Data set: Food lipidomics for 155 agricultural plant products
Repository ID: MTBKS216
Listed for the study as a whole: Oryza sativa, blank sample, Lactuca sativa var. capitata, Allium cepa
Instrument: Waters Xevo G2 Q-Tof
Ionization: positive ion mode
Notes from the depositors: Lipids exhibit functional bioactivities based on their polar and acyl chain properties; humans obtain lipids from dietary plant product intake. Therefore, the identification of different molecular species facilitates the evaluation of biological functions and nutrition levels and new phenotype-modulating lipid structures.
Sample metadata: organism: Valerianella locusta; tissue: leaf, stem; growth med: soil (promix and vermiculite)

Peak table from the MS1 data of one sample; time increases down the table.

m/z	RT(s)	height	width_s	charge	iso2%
850.6181	404	1.5e3	4	-	-
759.5639	404	7.3e2	15	-	-
840.6300	404	4.8e2	6	-	-
852.6231	404	4.1e2	5	-	-
581.4723	404	3.2e2	5	-	-
815.6112	404	2.9e2	7	-	-
147.9333	404	8.7e2	18	-	-
688.4886	404	4.4e2	5	-	-
980.7584	404	2.6e2	5	-	-
894.5329	405	8.1e2	6	-	-
784.5855	405	5.6e2	5	-	-
338.3460	405	4.9e2	5	-	-
671.6431	405	4.4e2	5	-	-
856.6731	405	4.3e2	6	-	-
892.6959	405	3.3e2	7	-	-
1054.8424	405	3.2e2	10	-	-
894.5749	405	2.7e2	5	-	-
598.5679	405	2.6e2	7	-	-
842.6636	406	8.6e2	4	-	-
979.7678	406	4.7e2	5	-	-
595.4864	406	4.4e2	9	-	-
581.4629	406	3.2e2	6	-	-
691.5100	406	3.2e2	6	-	-
816.6467	406	2.6e2	3	-	-
1102.8553	406	1.3e3	4	1	-
908.5319	406	7.3e2	4	-	-
714.5028	406	6.9e2	15	-	-
468.5181	406	6.1e2	3	-	-
883.6199	406	4.1e2	5	-	-
1467.8750	406	3.0e2	4	-	-
568.4230	406	2.9e2	7	-	-
709.6644	407	1.1e3	5	-	-
868.6439	407	7.8e2	7	1	-
700.6473	407	6.4e2	8	-	-
748.6123	407	5.3e2	4	-	-
785.6034	407	4.4e2	7	-	-
856.5244	407	4.1e2	6	-	-
451.4905	407	4.1e2	5	-	-
1446.9693	407	3.9e2	7	-	-
756.9914	407	3.5e2	4	-	-
